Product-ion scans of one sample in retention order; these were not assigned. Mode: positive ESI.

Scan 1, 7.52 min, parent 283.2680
>25%:
85.1013, 135.1189, 149.8312, 224.0741, 228.2374, 235.8727, 241.8533, 241.8789, 261.9036, 279.9067

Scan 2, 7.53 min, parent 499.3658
>25%:
499.3600
<25%:
122.0644, 123.1103, 133.0858, 157.1239, 165.9778, 303.0803, 375.2139, 454.3905, 497.3299

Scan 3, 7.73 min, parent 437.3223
>25%:
437.3268
<25%:
98.9901, 100.9862, 156.9979, 188.9831, 232.1343, 261.2665, 264.1165, 321.0107, 418.8073

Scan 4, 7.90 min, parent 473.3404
>25%:
311.2950
<25%:
85.0990, 133.0853, 135.1118, 177.1145, 178.1141, 265.1589, 283.2719, 312.2960, 471.3301

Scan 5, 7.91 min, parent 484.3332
>25%:
311.2928
<25%:
89.0591, 97.0648, 123.1179, 233.1754, 267.2722, 312.2961, 323.2772, 481.2702, 482.4019

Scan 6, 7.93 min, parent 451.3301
>25%:
89.0609, 311.2979, 312.2957
<25%:
90.0600, 133.0789, 134.0878, 155.0906, 177.1133, 218.0983, 353.2167

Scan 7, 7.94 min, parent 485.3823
>25%:
483.3289, 485.3759
<25%:
173.0006, 177.1139, 200.1303, 311.2968, 312.2966, 325.0038, 441.3732, 482.4880

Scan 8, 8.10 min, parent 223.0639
>25%:
192.0055, 209.0110
<25%:
89.0601, 155.9624, 156.9823, 159.9413, 164.9863, 205.1958, 207.0349, 208.0306

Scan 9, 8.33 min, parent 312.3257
>25%:
312.3299
<25%:
83.0861, 111.1152, 116.1037, 121.0595, 273.1612, 297.2120, 310.2760, 310.3247

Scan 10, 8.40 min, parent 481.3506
>25%:
87.0455, 481.3529
<25%:
149.1330, 226.1916, 233.1754, 261.0992, 279.2003, 293.2006, 339.3224, 363.3318

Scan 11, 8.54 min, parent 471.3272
>25%:
469.3878, 471.3317
<25%:
81.0735, 163.1099, 211.2086, 262.8293, 389.3089, 468.4324, 469.2610, 469.3461

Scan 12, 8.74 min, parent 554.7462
>25%:
115.0825, 117.0901, 175.1348, 186.1190, 215.1488
<25%:
104.9191, 118.0891, 146.1007, 232.8566, 280.8884

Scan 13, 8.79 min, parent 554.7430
>25%:
117.0910, 175.1324, 186.1250, 215.1462
<25%:
99.0781, 146.1164, 233.1707, 244.1662, 311.7501, 313.1989

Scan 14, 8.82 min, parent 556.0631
>25%:
117.0911, 175.1330, 186.1255, 233.1728, 244.1657
<25%:
99.0831, 157.1048, 215.1501, 273.1884, 291.2152

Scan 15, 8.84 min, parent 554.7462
>25%:
117.0903, 175.1328, 186.1244, 215.1448, 233.1771
<25%:
81.0321, 99.0799, 137.1053, 313.1982, 429.2845

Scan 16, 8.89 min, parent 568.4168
>25%:
117.0903, 233.1743, 282.2794, 283.2838, 299.3073, 310.3095, 327.3385, 565.5642, 566.5761
<25%:
175.1340

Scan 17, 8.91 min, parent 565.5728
>25%:
117.0909, 282.2801, 310.3109, 565.5660
<25%:
99.0779, 175.1363, 283.2837, 299.3038, 327.3367, 328.3402

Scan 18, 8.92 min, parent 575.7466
>25%:
117.0909, 175.1362, 215.1457, 233.1769
<25%:
99.0795, 176.1411, 186.1245, 244.1614, 291.2225, 573.3574

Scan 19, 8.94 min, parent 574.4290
>25%:
117.0901, 175.1331, 186.1256, 215.1448, 233.1725
<25%:
244.1621, 291.2135, 389.2711, 532.4083, 572.0408

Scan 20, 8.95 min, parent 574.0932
>25%:
87.0442, 117.0899, 175.1348, 186.1260, 233.1766
<25%:
118.0947, 157.1025, 215.1469, 273.1844, 572.0490

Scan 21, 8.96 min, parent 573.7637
>25%:
117.0907, 175.1337, 186.1241, 233.1753
<25%:
81.0319, 99.0793, 108.0875, 157.1049, 244.1675, 572.0331

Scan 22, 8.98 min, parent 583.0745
>25%:
117.0912, 175.1329, 215.1462, 558.0209
<25%:
81.0293, 99.0854, 186.1305, 233.1740, 332.2239, 537.5333

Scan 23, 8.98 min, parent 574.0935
>25%:
81.0306, 117.0908, 175.1323, 186.1246
<25%:
100.0858, 215.1460, 221.1562, 233.1786, 244.1696, 572.0334

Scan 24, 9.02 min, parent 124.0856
>25%:
124.0873
<25%:
123.0910, 124.0588

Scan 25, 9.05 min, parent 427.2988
>25%:
427.3025
<25%:
83.0882, 85.1002, 95.0916, 143.0547, 166.0454, 181.0854, 203.1373, 405.8575, 425.3794

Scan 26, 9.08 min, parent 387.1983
>25%:
341.1891, 387.2021
<25%:
81.0745, 82.0724, 83.0763, 200.8777, 339.3447, 371.2177, 385.2610, 385.3011

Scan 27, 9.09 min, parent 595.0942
>25%:
87.0484, 117.0897, 175.1343, 186.1223, 215.1483, 310.3097
<25%:
81.0320, 204.1565, 244.1683, 273.1953

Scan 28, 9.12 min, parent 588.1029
>25%:
117.0919, 146.1121, 175.1336, 233.1729, 234.1729, 558.0172, 586.0436
<25%:
115.0745, 204.1605, 475.9922

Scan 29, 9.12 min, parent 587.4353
>25%:
117.0910, 146.1103, 166.1286, 175.1318, 233.1724, 291.2158, 558.0190
<25%:
115.0739, 137.1120, 204.1537

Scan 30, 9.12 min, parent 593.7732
>25%:
81.0310, 87.0426, 117.0913, 146.1132, 175.1348, 186.1238, 215.1483, 233.1763, 310.3100
<25%:
165.0942

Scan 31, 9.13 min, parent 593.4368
>25%:
117.0904, 175.1332, 186.1262, 233.1743
<25%:
81.0311, 215.1465, 234.1804, 244.1648, 291.2163, 310.3151

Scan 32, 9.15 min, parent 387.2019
>25%:
387.1965
<25%:
85.0629, 98.9826, 164.1157, 167.0538, 187.9891, 240.0947, 341.1873, 385.2984, 385.3733

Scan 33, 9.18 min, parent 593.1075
>25%:
117.0908, 175.1342, 215.1456, 244.1657, 310.3116
<25%:
118.0939, 186.1249, 233.1747, 273.1872, 389.2495

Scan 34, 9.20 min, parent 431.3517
>25%:
98.9843, 167.0706, 431.3564
<25%:
116.9939, 151.0813, 165.0910, 191.1082, 207.0979, 429.2858, 429.3727

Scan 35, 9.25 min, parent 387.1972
>25%:
385.2555, 387.1994
<25%:
149.1313, 207.0373, 225.0368, 265.0231, 281.0552, 285.0533, 341.1956, 385.3568

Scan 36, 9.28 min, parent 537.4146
>25%:
282.2810, 537.4140
<25%:
87.0406, 153.9811, 281.2985, 281.7540, 283.2815, 299.3152, 312.2805, 371.1102

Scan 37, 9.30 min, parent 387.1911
>25%:
80.9481, 193.0946, 219.1807, 270.1472, 283.1568, 293.7963, 341.1922, 342.1905, 385.2562, 385.2873

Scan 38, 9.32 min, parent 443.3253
>25%:
87.0462, 135.1135, 225.0429, 229.1159, 301.0718, 399.1996, 399.2556, 427.3552, 429.0853, 441.3575

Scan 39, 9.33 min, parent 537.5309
>25%:
282.2801, 537.5350
<25%:
87.0456, 121.0299, 281.2931, 283.2795, 299.3075, 356.0750, 371.1026, 518.4965

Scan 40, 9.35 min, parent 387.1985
>25%:
387.1994
<25%:
127.0789, 220.2061, 299.1437, 338.3582, 341.1924, 342.2030, 382.7227, 385.2542, 385.2938

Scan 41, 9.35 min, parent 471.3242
>25%:
471.3281
<25%:
87.0464, 151.1539, 163.0593, 195.1911, 241.2189, 284.9989, 352.2841, 426.3378, 468.3687

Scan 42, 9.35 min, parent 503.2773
>25%:
503.2810
<25%:
117.0990, 146.1128, 171.2234, 190.9037, 334.1433, 350.1170, 389.2043, 458.2776, 501.3339

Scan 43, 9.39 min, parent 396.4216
>25%:
396.4229
<25%:
85.0645, 125.1393, 174.0593, 200.2037, 228.2306, 242.1147, 268.0811, 284.2940, 394.2080

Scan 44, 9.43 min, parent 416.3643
>25%:
151.0767, 416.3644
<25%:
95.0854, 150.0679, 152.0809, 163.0835, 177.0935, 191.1067, 192.1089, 205.1246

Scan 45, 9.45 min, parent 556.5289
>25%:
266.2870, 284.3024, 538.5161, 554.4193, 556.5354
<25%:
124.0880, 267.2891, 520.5154, 536.4958, 554.3524

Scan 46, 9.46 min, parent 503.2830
>25%:
503.2848
<25%:
256.2629, 262.2477, 399.2322, 445.3230, 457.2498, 457.2808, 498.8332, 501.3400, 501.3937

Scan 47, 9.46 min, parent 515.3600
>25%:
515.3565
<25%:
84.0457, 98.9850, 178.0666, 190.9046, 223.1121, 267.1703, 431.2326, 512.5027, 513.4387

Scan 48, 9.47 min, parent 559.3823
>25%:
559.3859
<25%:
87.0429, 124.0610, 233.1709, 284.8077, 444.3596, 458.2971, 515.3208, 556.3737, 557.3608

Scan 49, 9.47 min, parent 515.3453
>25%:
515.3524
<25%:
84.0447, 98.9825, 189.0893, 190.9141, 206.9066, 349.1688, 512.3806, 513.3687, 513.4163

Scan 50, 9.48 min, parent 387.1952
>25%:
121.1062, 341.1901, 385.2538
<25%:
128.1030, 237.1458, 325.2909, 340.3542, 385.0752, 385.1471

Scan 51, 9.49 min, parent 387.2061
>25%:
341.1750, 385.2583, 385.2841
<25%:
118.0864, 136.0462, 165.9853, 223.0712, 225.0414, 339.2152, 339.3484

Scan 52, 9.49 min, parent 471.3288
>25%:
471.3269
<25%:
141.1255, 197.1422, 336.7846, 358.1884, 366.3818, 379.1521, 469.2070, 469.3963, 469.5485

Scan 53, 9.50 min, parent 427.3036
>25%:
427.3073
<25%:
89.0566, 90.9806, 137.1364, 145.9641, 165.0929, 171.0288, 268.9977, 333.1534, 412.4173

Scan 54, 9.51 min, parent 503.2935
>25%:
91.0575, 95.0911, 167.8749, 177.1669, 188.0790, 317.9475, 375.1792, 399.9579, 457.2886, 501.3796

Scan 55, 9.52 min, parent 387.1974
>25%:
387.1972
<25%:
107.0879, 158.0942, 187.0903, 327.6596, 339.3452, 341.1906, 359.1764, 385.2557, 385.2872

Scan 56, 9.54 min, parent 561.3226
>25%:
282.2803, 310.3130, 559.3831, 561.3294
<25%:
124.0882, 281.2930, 516.3249, 544.5261, 559.4407, 559.5225

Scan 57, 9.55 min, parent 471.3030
>25%:
133.1023, 157.0614, 188.1072, 196.9073, 220.2101, 240.2287, 434.3079, 468.1068, 468.3191, 469.3518

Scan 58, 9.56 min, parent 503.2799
>25%:
503.2791
<25%:
97.0630, 199.1682, 237.2249, 262.8516, 266.2337, 277.1074, 499.4507, 501.1807, 501.3506

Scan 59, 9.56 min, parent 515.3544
>25%:
515.3525
<25%:
88.0432, 98.9846, 101.0600, 132.0991, 175.1017, 377.2194, 435.2784, 471.3120, 512.4905

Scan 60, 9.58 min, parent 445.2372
>25%:
443.3402, 445.2421
<25%:
131.0716, 245.9548, 275.8898, 333.2525, 369.2258, 399.2311, 443.2637, 443.2977

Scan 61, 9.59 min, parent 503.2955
>25%:
205.1212, 284.8159, 285.8162, 286.8217, 337.1633, 373.1241, 399.2341, 457.2697, 501.3057, 501.3551

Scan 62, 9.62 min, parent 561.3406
>25%:
310.3094, 515.3145, 559.3851
<25%:
117.0922, 282.2856, 309.3294, 499.2284, 558.4478, 559.2922, 559.5171

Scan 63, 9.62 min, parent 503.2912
>25%:
223.0949, 365.1034, 501.2945, 501.3393
<25%:
151.0170, 162.9081, 175.9485, 241.1058, 257.2318, 458.2344

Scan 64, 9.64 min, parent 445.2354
>25%:
399.2335, 443.2919, 443.3329
<25%:
203.1823, 272.1491, 275.0446, 339.2429, 400.2599, 443.1968, 443.2554

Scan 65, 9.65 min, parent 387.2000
>25%:
385.2511, 387.1968
<25%:
148.1233, 163.0687, 175.1012, 263.2162, 292.3028, 339.1076, 339.7485, 341.1890

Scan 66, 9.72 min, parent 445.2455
>25%:
443.3293, 445.2410
<25%:
107.9672, 129.0712, 137.0596, 170.1138, 180.1114, 279.1624, 342.1996, 399.2484

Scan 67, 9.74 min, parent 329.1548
>25%:
329.1564
<25%:
98.9613, 122.0932, 162.9076, 175.0380, 186.2204, 280.8476, 283.1750, 309.2515, 327.1805

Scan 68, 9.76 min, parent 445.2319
>25%:
443.3333, 445.2361
<25%:
222.1603, 253.0678, 276.0023, 342.9551, 379.2767, 399.2533, 406.9990, 443.3887

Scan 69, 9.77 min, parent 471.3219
>25%:
80.9451, 142.0773, 147.1187, 235.2022, 259.0953, 394.9963, 468.2781, 468.3368, 469.1151, 469.3123

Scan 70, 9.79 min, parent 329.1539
>25%:
329.1572
<25%:
88.0420, 90.9757, 97.0970, 165.1115, 229.9056, 283.1485, 310.3138, 327.1475, 327.1939

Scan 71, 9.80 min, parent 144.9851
>25%:
121.9659
<25%:
103.9577, 131.9626

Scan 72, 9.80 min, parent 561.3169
>25%:
559.3796, 559.5161, 561.3243
<25%:
117.0968, 275.1292, 310.3178, 457.2787, 473.2735, 474.9463, 515.3203

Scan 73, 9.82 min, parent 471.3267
>25%:
471.3284
<25%:
180.9981, 213.0561, 215.1056, 275.1073, 380.3077, 426.3363, 428.9836, 469.2931, 469.4372

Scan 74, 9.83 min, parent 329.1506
>25%:
329.1543
<25%:
90.9747, 123.0761, 162.0197, 225.0933, 246.8753, 263.9309, 265.2484, 281.1819, 327.2155

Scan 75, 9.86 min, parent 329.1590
>25%:
329.1588
<25%:
137.0515, 160.9631, 162.9034, 163.8216, 221.8985, 235.8965, 303.9679, 327.1690, 327.2209

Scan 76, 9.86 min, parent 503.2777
>25%:
503.2822
<25%:
117.0933, 122.1153, 123.1150, 151.0965, 334.9524, 457.2670, 491.9586, 500.3535, 501.3393

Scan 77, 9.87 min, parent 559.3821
>25%:
559.3804
<25%:
87.0422, 88.0459, 133.0924, 203.1287, 458.2916, 515.3203, 556.3597, 556.5162, 557.3699

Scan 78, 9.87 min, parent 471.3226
>25%:
81.0307, 174.0926, 190.9018, 217.0517, 233.0316, 328.1723, 368.3194, 468.3145, 469.2703, 469.3206

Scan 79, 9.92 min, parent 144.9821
>25%:
121.9661, 131.9629, 144.9815
<25%:
103.9558, 133.9572

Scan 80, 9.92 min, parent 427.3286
>25%:
90.9768
<25%:
85.0259, 85.0689, 183.1043, 258.8961, 265.1782, 302.1301, 337.1783, 339.1835, 404.9467

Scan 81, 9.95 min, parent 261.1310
>25%:
261.1337
<25%:
104.9946, 177.0985, 188.1451, 215.8880, 245.1584, 259.1179

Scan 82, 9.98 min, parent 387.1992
>25%:
385.2548, 387.1984
<25%:
80.9481, 90.9762, 150.9776, 175.0935, 309.9915, 341.1903, 385.2218, 385.2924

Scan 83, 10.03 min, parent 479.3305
>25%:
87.0445, 267.1673, 297.1510, 311.0742, 311.1472, 395.1964, 421.2330, 423.2584, 440.9955, 461.2849

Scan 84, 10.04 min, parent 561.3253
>25%:
559.3818, 559.5168, 561.3223
<25%:
282.2784, 310.3138, 395.0739, 399.2408, 457.2756, 515.3168, 541.0024

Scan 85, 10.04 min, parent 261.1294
>25%:
261.1305
<25%:
90.9790, 115.0585, 124.0825, 192.8721, 201.1105, 220.1756, 225.1034, 242.9814, 259.0859

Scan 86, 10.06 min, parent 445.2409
>25%:
445.2411
<25%:
90.9768, 255.1716, 260.9763, 376.9125, 399.2304, 400.2587, 443.2080, 443.2931, 443.3268

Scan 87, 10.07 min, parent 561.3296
>25%:
559.3823, 559.5144, 561.3260
<25%:
90.9796, 282.2758, 409.3007, 515.3206, 518.9811, 558.3837, 559.2891

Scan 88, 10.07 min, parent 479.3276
>25%:
479.3253
<25%:
98.9838, 116.9968, 196.9888, 253.1115, 267.1766, 269.9364, 286.9088, 345.7051, 476.2940

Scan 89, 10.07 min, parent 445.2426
>25%:
443.3355, 445.2387
<25%:
82.9430, 107.9652, 140.0408, 284.8128, 336.0479, 377.2401, 399.2397, 443.2976

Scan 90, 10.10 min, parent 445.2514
>25%:
107.9657, 399.2376, 443.2925, 443.3325
<25%:
106.9476, 137.0652, 181.0787, 203.1870, 235.9183, 442.3210

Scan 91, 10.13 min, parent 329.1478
>25%:
90.9780, 162.9982, 190.9743, 193.0802, 207.1202, 216.1563, 241.0672, 262.9259, 283.1528, 290.0400

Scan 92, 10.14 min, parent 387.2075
>25%:
123.0825, 147.8515, 156.9820, 283.1510, 319.0013, 340.2601, 341.1938, 342.2027, 385.1671, 385.2703

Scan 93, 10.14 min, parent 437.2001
>25%:
98.9841, 437.1944
<25%:
100.9910, 107.0864, 116.9988, 129.0898, 203.1334, 371.1646, 435.1838, 435.2254

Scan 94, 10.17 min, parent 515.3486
>25%:
515.3556
<25%:
84.0467, 207.0257, 257.2731, 346.9897, 358.1410, 472.3731, 512.4438, 513.3391, 513.5122

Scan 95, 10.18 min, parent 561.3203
>25%:
559.3806, 559.5164, 561.3254
<25%:
206.1387, 282.2748, 445.2627, 457.2720, 515.3120, 541.6849, 557.5336

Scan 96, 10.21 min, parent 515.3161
>25%:
80.9480, 135.1161, 217.1512, 266.2852, 274.8092, 283.2737, 430.1705, 495.8349, 513.3474, 513.5021

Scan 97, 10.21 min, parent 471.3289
>25%:
471.3315
<25%:
135.0013, 146.0893, 175.0319, 176.0379, 332.9757, 405.1834, 450.8225, 468.4243, 469.2378

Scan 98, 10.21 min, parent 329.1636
>25%:
77.0075, 90.9751, 230.8902, 261.1013, 283.1454, 286.9983, 304.2586, 310.3085, 327.2138

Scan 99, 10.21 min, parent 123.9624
>25%:
100.3789, 123.9649

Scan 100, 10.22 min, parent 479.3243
>25%:
479.3232
<25%:
124.9406, 254.9817, 255.2765, 279.2351, 327.2099, 373.9757, 434.9776, 436.9750, 446.2454

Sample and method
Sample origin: Homo sapiens
Instrument: maXis
Study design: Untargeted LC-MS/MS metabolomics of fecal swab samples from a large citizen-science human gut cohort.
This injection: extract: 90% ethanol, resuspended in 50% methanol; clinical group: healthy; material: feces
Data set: AmericanGut3K dataset
Keywords: Fecal
